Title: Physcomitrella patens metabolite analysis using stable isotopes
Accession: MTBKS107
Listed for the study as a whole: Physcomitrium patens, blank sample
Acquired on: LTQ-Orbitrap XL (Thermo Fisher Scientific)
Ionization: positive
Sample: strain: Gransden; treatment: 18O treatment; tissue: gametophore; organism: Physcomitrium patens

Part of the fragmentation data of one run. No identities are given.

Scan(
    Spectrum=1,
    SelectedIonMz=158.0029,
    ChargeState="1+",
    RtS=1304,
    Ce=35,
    msms={
    107.035: 26,
    117.034: 100
}
)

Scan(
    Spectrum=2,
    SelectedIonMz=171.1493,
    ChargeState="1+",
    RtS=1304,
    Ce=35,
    msms={
    89.116: 100,
    130.149: 7,
    136.038: 12,
    153.055: 51
}
)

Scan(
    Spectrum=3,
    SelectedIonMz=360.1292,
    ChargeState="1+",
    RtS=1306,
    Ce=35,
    msms={
    127.015: 46,
    133.092: 5,
    161.116: 52,
    185.047: 20,
    189.069: 100,
    203.128: 69,
    212.149: 6,
    230.208: 20,
    230.939: 99,
    248.087: 80,
    249.034: 32,
    266.079: 61,
    288.963: 63,
    300.204: 17,
    301.237: 5,
    306.872: 64,
    324.142: 5,
    324.906: 55,
    341.810: 12,
    344.132: 4,
    345.342: 4,
    351.077: 6
}
)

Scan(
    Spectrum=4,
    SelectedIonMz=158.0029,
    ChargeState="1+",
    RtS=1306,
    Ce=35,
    msms={
    107.064: 25,
    117.000: 100
}
)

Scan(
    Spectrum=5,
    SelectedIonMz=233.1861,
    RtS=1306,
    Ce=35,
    msms={
    188.126: 100,
    191.914: 40,
    209.883: 8,
    215.051: 4,
    218.038: 6
}
)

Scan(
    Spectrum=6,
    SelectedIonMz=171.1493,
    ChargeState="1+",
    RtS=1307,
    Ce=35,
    msms={
    72.075: 13,
    126.144: 5,
    130.174: 9,
    136.087: 29,
    153.093: 100,
    154.088: 51
}
)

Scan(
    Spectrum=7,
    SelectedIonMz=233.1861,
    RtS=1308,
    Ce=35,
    msms={
    188.086: 100,
    191.826: 45,
    209.839: 8,
    218.016: 6
}
)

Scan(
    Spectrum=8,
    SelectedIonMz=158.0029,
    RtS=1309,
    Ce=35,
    msms={
    107.029: 25,
    117.027: 100
}
)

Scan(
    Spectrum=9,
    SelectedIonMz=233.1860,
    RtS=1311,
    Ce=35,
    msms={
    188.058: 100,
    191.834: 21,
    218.015: 3
}
)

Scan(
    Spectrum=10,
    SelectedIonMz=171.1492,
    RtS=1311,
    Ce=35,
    msms={
    130.108: 8,
    136.073: 27,
    153.107: 100,
    154.124: 45
}
)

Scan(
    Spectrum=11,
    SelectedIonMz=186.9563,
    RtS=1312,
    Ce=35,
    msms={
    97.033: 16,
    115.002: 28,
    125.083: 23,
    129.043: 8,
    143.027: 21,
    145.956: 100,
    163.931: 6,
    169.203: 7
}
)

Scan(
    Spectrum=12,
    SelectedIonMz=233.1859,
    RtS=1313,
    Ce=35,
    msms={
    188.049: 100,
    191.871: 35,
    209.759: 6,
    217.978: 6
}
)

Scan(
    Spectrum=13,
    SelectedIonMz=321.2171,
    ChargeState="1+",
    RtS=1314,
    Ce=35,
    msms={
    103.075: 3,
    120.106: 100,
    146.142: 30,
    164.122: 4,
    166.139: 73,
    192.117: 28,
    216.181: 22,
    234.223: 49,
    260.283: 6,
    262.051: 14,
    275.154: 9,
    286.313: 10,
    287.175: 5,
    303.258: 7,
    304.227: 24
}
)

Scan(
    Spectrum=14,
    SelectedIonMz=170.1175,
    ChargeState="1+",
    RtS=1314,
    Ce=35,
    msms={
    125.149: 5,
    135.106: 34,
    142.188: 6,
    152.158: 100,
    153.104: 49
}
)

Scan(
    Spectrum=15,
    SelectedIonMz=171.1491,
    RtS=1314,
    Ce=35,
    msms={
    72.073: 14,
    89.115: 100,
    130.113: 6,
    136.140: 11,
    153.093: 40,
    154.155: 16
}
)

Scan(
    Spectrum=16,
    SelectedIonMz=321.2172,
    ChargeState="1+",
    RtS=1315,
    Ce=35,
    msms={
    120.079: 100,
    146.133: 28,
    164.132: 4,
    166.187: 79,
    192.046: 26,
    216.179: 25,
    234.134: 42,
    235.204: 6,
    260.326: 3,
    262.018: 14,
    275.074: 11,
    276.148: 5,
    278.930: 4,
    286.279: 8,
    301.962: 6,
    303.047: 8,
    304.105: 19,
    305.065: 4
}
)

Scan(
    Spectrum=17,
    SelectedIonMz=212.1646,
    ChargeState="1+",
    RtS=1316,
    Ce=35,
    msms={
    119.104: 4,
    135.111: 12,
    149.155: 8,
    194.202: 100
}
)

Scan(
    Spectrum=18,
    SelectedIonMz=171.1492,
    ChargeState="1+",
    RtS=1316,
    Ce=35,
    msms={
    101.130: 4,
    126.119: 5,
    129.151: 8,
    130.050: 22,
    136.160: 24,
    143.007: 14,
    149.898: 4,
    153.144: 100,
    154.174: 33
}
)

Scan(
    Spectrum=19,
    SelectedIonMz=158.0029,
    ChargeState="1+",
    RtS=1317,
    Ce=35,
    msms={
    107.002: 25,
    117.020: 100
}
)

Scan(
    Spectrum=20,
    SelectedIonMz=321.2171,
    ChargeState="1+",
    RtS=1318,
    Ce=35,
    msms={
    120.116: 100,
    121.119: 9,
    146.142: 25,
    164.176: 4,
    166.097: 64,
    167.185: 6,
    192.051: 22,
    216.169: 19,
    234.109: 42,
    235.191: 5,
    262.084: 10,
    275.096: 10,
    276.080: 5,
    278.862: 3,
    286.271: 5,
    287.201: 4,
    302.011: 3,
    303.063: 8,
    304.320: 15
}
)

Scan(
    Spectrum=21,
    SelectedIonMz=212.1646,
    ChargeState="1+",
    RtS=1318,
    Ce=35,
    msms={
    93.102: 7,
    110.113: 37,
    119.140: 4,
    133.149: 4,
    135.124: 17,
    149.182: 9,
    159.188: 25,
    176.096: 12,
    177.214: 13,
    194.144: 100,
    195.163: 6
}
)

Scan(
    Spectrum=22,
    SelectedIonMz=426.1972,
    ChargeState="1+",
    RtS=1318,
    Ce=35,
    msms={
    231.099: 15,
    372.012: 5,
    372.908: 33,
    390.072: 15,
    390.928: 100,
    407.835: 5,
    408.774: 18
}
)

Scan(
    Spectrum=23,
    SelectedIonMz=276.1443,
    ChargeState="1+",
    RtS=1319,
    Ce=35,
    msms={
    220.046: 100
}
)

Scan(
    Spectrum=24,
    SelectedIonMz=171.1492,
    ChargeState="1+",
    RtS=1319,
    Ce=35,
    msms={
    77.082: 24,
    93.087: 7,
    113.088: 4,
    125.074: 8,
    128.983: 10,
    130.037: 22,
    135.139: 8,
    143.141: 23,
    149.984: 5,
    150.994: 4,
    153.165: 100,
    154.093: 39
}
)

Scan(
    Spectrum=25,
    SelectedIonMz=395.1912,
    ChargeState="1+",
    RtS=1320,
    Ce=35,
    msms={
    129.155: 18,
    147.001: 65,
    231.098: 14,
    248.953: 24,
    333.090: 6,
    340.834: 7,
    358.989: 13,
    376.285: 30,
    376.965: 100
}
)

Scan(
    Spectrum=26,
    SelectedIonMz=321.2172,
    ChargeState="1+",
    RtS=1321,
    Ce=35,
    msms={
    120.136: 100,
    146.192: 24,
    164.068: 8,
    166.207: 66,
    171.023: 3,
    192.193: 25,
    216.165: 25,
    234.138: 39,
    260.204: 4,
    262.238: 15,
    275.283: 9,
    286.205: 16,
    287.192: 14,
    303.130: 17,
    304.200: 46
}
)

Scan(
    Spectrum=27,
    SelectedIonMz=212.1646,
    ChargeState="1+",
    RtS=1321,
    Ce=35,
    msms={
    93.096: 7,
    94.131: 7,
    135.135: 18,
    159.195: 21,
    194.188: 100,
    195.181: 12
}
)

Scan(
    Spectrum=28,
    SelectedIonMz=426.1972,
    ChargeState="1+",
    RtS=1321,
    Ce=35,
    msms={
    231.128: 13,
    362.292: 8,
    372.833: 45,
    389.926: 15,
    390.809: 100,
    408.140: 12,
    408.922: 15
}
)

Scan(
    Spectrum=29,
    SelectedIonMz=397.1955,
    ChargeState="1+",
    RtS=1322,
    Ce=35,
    msms={
    131.005: 11,
    148.979: 66,
    231.024: 17,
    232.821: 4,
    249.025: 7,
    251.033: 13,
    310.269: 4,
    335.067: 4,
    341.208: 6,
    355.407: 5,
    360.945: 10,
    374.077: 5,
    376.682: 19,
    378.225: 34,
    379.077: 100
}
)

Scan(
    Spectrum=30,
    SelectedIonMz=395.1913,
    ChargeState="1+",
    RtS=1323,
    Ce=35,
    msms={
    129.112: 23,
    147.049: 93,
    231.128: 15,
    248.963: 18,
    332.948: 4,
    335.125: 4,
    341.113: 5,
    358.260: 4,
    358.871: 10,
    376.806: 100
}
)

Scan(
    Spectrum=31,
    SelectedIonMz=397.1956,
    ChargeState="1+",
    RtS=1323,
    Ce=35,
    msms={
    127.115: 4,
    146.963: 9,
    149.152: 58,
    230.993: 16,
    248.797: 11,
    250.847: 7,
    310.060: 5,
    311.156: 3,
    341.009: 5,
    358.913: 4,
    361.145: 8,
    375.970: 5,
    376.852: 10,
    377.903: 21,
    378.839: 100
}
)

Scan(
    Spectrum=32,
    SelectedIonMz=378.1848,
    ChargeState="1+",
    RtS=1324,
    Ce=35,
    msms={
    243.144: 27,
    271.171: 100,
    291.197: 13,
    319.063: 35
}
)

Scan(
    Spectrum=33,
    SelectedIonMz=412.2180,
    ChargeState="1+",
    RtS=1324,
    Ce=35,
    msms={
    265.164: 4,
    283.250: 11,
    325.351: 8,
    331.238: 6,
    335.026: 3,
    353.362: 17,
    359.294: 4,
    375.914: 3,
    377.031: 15,
    380.141: 3,
    389.886: 3,
    394.465: 100,
    395.114: 30,
    402.679: 9,
    403.371: 6
}
)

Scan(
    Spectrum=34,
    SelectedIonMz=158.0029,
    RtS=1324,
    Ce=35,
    msms={
    107.040: 28,
    116.967: 100
}
)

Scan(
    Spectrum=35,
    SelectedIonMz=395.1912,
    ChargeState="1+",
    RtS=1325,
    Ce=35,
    msms={
    129.136: 20,
    147.016: 88,
    231.047: 17,
    249.115: 12,
    330.238: 6,
    332.666: 3,
    333.324: 3,
    335.197: 4,
    341.044: 5,
    359.198: 8,
    376.822: 100
}
)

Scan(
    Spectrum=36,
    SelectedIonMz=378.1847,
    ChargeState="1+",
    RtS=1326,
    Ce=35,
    msms={
    243.106: 27,
    271.163: 100,
    291.193: 13,
    319.047: 34
}
)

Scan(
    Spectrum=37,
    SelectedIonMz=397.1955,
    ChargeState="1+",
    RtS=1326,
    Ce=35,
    msms={
    131.162: 7,
    147.028: 6,
    149.094: 33,
    231.119: 15,
    233.124: 6,
    248.954: 5,
    251.105: 4,
    337.162: 4,
    341.074: 3,
    360.818: 14,
    376.147: 5,
    377.002: 4,
    378.012: 22,
    378.956: 100
}
)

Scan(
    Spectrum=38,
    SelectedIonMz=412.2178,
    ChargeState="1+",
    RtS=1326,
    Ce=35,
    msms={
    265.181: 4,
    283.245: 10,
    307.136: 3,
    332.227: 11,
    335.269: 3,
    352.239: 6,
    353.243: 17,
    358.975: 3,
    375.971: 4,
    376.952: 12,
    393.906: 20,
    394.698: 100,
    403.415: 3
}
)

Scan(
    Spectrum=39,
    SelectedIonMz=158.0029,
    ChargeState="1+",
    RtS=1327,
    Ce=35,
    msms={
    107.106: 26,
    117.008: 100
}
)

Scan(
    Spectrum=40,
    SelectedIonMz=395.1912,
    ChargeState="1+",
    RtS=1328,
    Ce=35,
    msms={
    129.125: 11,
    147.120: 41,
    230.994: 16,
    249.057: 9,
    333.077: 3,
    340.992: 6,
    358.830: 16,
    376.294: 29,
    376.961: 100
}
)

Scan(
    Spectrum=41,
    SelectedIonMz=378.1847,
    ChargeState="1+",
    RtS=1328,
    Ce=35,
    msms={
    243.149: 27,
    271.152: 100,
    291.141: 13,
    319.084: 35
}
)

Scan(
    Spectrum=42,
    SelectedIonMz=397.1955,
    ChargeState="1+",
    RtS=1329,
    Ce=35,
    msms={
    131.174: 4,
    149.076: 15,
    230.946: 13,
    233.132: 4,
    248.845: 4,
    250.885: 4,
    360.952: 11,
    377.145: 5,
    378.150: 25,
    379.033: 100,
    387.344: 4
}
)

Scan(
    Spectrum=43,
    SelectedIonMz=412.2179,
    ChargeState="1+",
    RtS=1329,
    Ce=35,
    msms={
    353.345: 5,
    376.846: 25,
    394.218: 31,
    394.996: 100
}
)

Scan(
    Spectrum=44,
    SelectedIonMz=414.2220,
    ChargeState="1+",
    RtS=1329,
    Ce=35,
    msms={
    378.323: 4,
    379.054: 21,
    395.386: 4,
    396.247: 22,
    397.028: 100,
    405.404: 3
}
)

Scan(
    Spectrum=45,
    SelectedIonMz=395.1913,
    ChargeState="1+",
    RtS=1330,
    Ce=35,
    msms={
    146.964: 11,
    231.029: 9,
    340.764: 4,
    358.875: 17,
    376.365: 23,
    376.969: 100
}
)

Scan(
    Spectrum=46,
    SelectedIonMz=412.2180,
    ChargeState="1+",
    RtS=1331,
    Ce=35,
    msms={
    376.258: 3,
    377.064: 28,
    394.094: 16,
    394.906: 100
}
)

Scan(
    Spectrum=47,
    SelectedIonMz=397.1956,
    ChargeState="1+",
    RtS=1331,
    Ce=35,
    msms={
    149.166: 6,
    231.045: 11,
    361.034: 17,
    378.340: 30,
    378.989: 100
}
)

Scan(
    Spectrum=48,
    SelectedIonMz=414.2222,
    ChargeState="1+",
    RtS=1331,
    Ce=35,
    msms={
    378.901: 32,
    396.220: 35,
    396.955: 100
}
)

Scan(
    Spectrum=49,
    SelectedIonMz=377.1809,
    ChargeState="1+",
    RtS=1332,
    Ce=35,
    msms={
    127.142: 5,
    187.064: 3,
    231.000: 74,
    237.070: 4,
    315.199: 11,
    339.844: 3,
    340.858: 22,
    358.914: 100
}
)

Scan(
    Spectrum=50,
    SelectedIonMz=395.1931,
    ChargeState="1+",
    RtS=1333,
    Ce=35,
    msms={
    147.020: 3,
    231.021: 6,
    359.205: 9,
    376.855: 100
}
)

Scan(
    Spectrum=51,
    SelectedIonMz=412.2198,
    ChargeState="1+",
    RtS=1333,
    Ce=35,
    msms={
    376.448: 8,
    377.082: 26,
    394.332: 29,
    394.942: 100
}
)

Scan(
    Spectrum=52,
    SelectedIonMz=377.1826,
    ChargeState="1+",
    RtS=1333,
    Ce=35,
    msms={
    127.071: 7,
    187.081: 5,
    213.007: 4,
    231.032: 100,
    237.014: 6,
    315.117: 17,
    340.099: 3,
    340.919: 31,
    359.147: 97
}
)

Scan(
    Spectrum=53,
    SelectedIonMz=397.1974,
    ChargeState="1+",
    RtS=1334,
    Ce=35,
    msms={
    231.109: 6,
    361.010: 11,
    378.876: 100
}
)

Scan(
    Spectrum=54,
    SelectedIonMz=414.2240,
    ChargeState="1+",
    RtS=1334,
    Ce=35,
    msms={
    378.296: 8,
    378.969: 26,
    395.333: 4,
    396.311: 36,
    396.942: 100
}
)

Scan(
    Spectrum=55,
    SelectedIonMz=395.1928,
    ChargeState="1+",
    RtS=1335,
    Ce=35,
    msms={
    231.070: 6,
    358.928: 13,
    376.907: 100
}
)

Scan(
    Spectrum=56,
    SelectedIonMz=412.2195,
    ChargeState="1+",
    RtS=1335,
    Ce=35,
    msms={
    376.317: 5,
    376.936: 26,
    394.188: 18,
    394.925: 100
}
)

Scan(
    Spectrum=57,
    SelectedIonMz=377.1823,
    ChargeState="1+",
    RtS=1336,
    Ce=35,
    msms={
    127.111: 6,
    187.095: 5,
    212.972: 3,
    231.016: 88,
    236.958: 6,
    255.197: 3,
    315.076: 14,
    340.769: 27,
    358.333: 16,
    359.104: 100
}
)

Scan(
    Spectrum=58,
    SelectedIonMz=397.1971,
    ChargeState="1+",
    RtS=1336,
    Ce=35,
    msms={
    231.027: 7,
    342.797: 4,
    361.029: 14,
    378.323: 20,
    378.980: 100
}
)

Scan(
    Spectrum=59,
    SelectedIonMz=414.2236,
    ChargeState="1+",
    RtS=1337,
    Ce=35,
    msms={
    378.393: 5,
    379.054: 30,
    395.362: 3,
    396.197: 32,
    396.923: 100
}
)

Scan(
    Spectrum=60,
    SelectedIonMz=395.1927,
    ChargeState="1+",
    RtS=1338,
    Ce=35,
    msms={
    231.076: 6,
    358.941: 15,
    376.284: 17,
    376.937: 100
}
)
